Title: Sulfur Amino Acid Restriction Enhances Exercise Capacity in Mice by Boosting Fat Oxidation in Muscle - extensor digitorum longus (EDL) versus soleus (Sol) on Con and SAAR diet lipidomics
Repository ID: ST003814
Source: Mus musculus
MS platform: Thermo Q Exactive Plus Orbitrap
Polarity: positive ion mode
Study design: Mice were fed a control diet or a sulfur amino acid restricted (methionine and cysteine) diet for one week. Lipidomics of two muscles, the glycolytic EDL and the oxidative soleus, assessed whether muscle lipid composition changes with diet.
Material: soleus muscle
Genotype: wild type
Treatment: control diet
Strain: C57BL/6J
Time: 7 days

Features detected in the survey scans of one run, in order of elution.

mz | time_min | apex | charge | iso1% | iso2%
636.664 | 18.65 | 5.0e5 | 1 | 41 | -
637.623 | 18.65 | 4.3e5 | - | - | -
465.393 | 18.65 | 3.7e5 | - | - | -
631.471 | 18.65 | 3.3e5 | - | - | -
563.409 | 18.65 | 3.3e5 | - | - | -
313.288 | 18.65 | 3.2e5 | - | - | -
273.257 | 18.65 | 3.1e5 | - | - | -
819.643 | 18.65 | 2.9e5 | - | - | -
910.726 | 18.65 | 2.8e5 | - | - | -
884.768 | 18.68 | 6.9e5 | 1 | 73 | -
619.638 | 18.68 | 4.0e5 | 1 | 59 | -
706.742 | 18.68 | 3.7e5 | - | - | -
625.587 | 18.68 | 3.1e5 | - | - | -
611.456 | 18.70 | 8.9e5 | - | - | -
850.775 | 18.70 | 6.1e5 | - | - | -
826.689 | 18.70 | 5.9e5 | - | - | -
699.603 | 18.70 | 5.3e5 | - | - | -
805.700 | 18.70 | 4.5e5 | - | - | -
842.665 | 18.70 | 3.9e5 | - | - | -
878.779 | 18.70 | 3.7e5 | - | - | -
612.591 | 18.70 | 2.8e5 | - | - | -
666.686 | 18.70 | 2.6e5 | - | - | -
769.631 | 18.72 | 1.1e6 | 1 | 50 | -
726.659 | 18.72 | 8.2e5 | 1 | 48 | -
904.795 | 18.72 | 5.1e5 | 1 | 56 | -
938.779 | 18.72 | 4.5e5 | - | - | -
633.653 | 18.72 | 4.1e5 | - | - | -
888.707 | 18.72 | 3.4e5 | - | - | -
944.970 | 18.72 | 2.4e5 | - | - | -
547.471 | 18.75 | 6.2e5 | 1 | 45 | -
860.733 | 18.75 | 5.6e5 | 1 | 54 | -
896.768 | 18.75 | 3.1e5 | - | - | -
816.752 | 18.75 | 2.5e5 | - | - | -
550.591 | 18.77 | 8.0e5 | 1 | 46 | -
944.754 | 18.77 | 7.3e5 | 1 | 73 | -
832.719 | 18.77 | 3.8e5 | - | - | -
773.666 | 18.77 | 2.6e5 | - | - | -
650.680 | 18.79 | 5.9e5 | 1 | 46 | -
258.279 | 18.79 | 5.2e5 | - | - | -
491.409 | 18.79 | 3.6e5 | - | - | -
791.400 | 18.79 | 3.6e5 | 1 | 53 | -
930.811 | 18.79 | 3.5e5 | 1 | 62 | -
739.702 | 18.79 | 3.1e5 | - | - | -
467.261 | 18.79 | 2.5e5 | - | - | -
399.177 | 18.79 | 2.5e5 | - | - | -
795.645 | 18.82 | 2.2e6 | 1 | 52 | 14
852.707 | 18.82 | 8.7e5 | 1 | 60 | -
720.758 | 18.82 | 5.3e5 | 1 | 56 | -
904.758 | 18.82 | 3.5e5 | 1 | 76 | -
526.315 | 18.82 | 3.4e5 | - | - | -
865.552 | 18.82 | 3.0e5 | - | - | -
626.607 | 18.82 | 3.0e5 | - | - | -
919.598 | 18.82 | 2.9e5 | - | - | -
419.242 | 18.82 | 2.7e5 | - | - | -
763.702 | 18.82 | 2.7e5 | - | - | -
963.841 | 18.82 | 2.6e5 | - | - | -
789.975 | 18.82 | 2.5e5 | - | - | -
785.678 | 18.82 | 2.5e5 | - | - | -
845.661 | 18.84 | 4.3e5 | 1 | 69 | -
626.587 | 18.84 | 3.4e5 | - | - | -
945.829 | 18.84 | 3.0e5 | - | - | -
663.638 | 18.84 | 2.6e5 | - | - | -
567.513 | 18.86 | 1.0e6 | 1 | 43 | -
910.784 | 18.86 | 8.6e5 | 1 | 62 | -
556.508 | 18.86 | 7.5e5 | 1 | 38 | -
479.391 | 18.86 | 6.9e5 | - | - | -
492.404 | 18.86 | 6.7e5 | - | - | -
484.268 | 18.86 | 6.6e5 | - | - | -
570.545 | 18.86 | 6.4e5 | - | - | -
584.540 | 18.86 | 4.9e5 | - | - | -
592.508 | 18.86 | 4.9e5 | 1 | 48 | -
539.481 | 18.86 | 4.8e5 | - | - | -
251.164 | 18.86 | 3.8e5 | - | - | -
962.871 | 18.86 | 3.4e5 | - | - | -
777.718 | 18.86 | 3.3e5 | - | - | -
986.874 | 18.86 | 2.9e5 | 1 | 75 | -
920.753 | 18.89 | 1.9e6 | 1 | 76 | -
758.712 | 18.89 | 1.4e6 | - | - | -
584.560 | 18.89 | 1.1e6 | 1 | 37 | -
929.713 | 18.89 | 1.0e6 | 1 | 89 | -
532.411 | 18.89 | 9.6e5 | - | - | -
797.686 | 18.89 | 8.0e5 | 1 | 75 | -
937.803 | 18.89 | 5.7e5 | - | - | -
871.676 | 18.89 | 5.6e5 | 1 | 68 | -
922.784 | 18.89 | 5.2e5 | 1 | 58 | -
734.774 | 18.89 | 4.9e5 | - | - | -
914.722 | 18.89 | 4.6e5 | 1 | 60 | -
780.755 | 18.89 | 4.0e5 | - | - | -
647.669 | 18.89 | 3.4e5 | - | - | -
946.740 | 18.89 | 3.2e5 | - | - | -
874.930 | 18.89 | 3.1e5 | 1 | 70 | -
553.497 | 18.91 | 1.6e6 | 1 | 45 | -
783.671 | 18.91 | 1.6e6 | 1 | 51 | -
784.728 | 18.91 | 1.0e6 | 1 | 58 | -
570.523 | 18.91 | 4.8e5 | - | - | -
817.454 | 18.91 | 4.6e5 | 1 | 56 | -
930.773 | 18.91 | 3.6e5 | 1 | 83 | -
599.503 | 18.91 | 3.4e5 | - | - | -
944.791 | 18.91 | 3.2e5 | - | - | -
837.635 | 18.91 | 3.0e5 | - | - | -
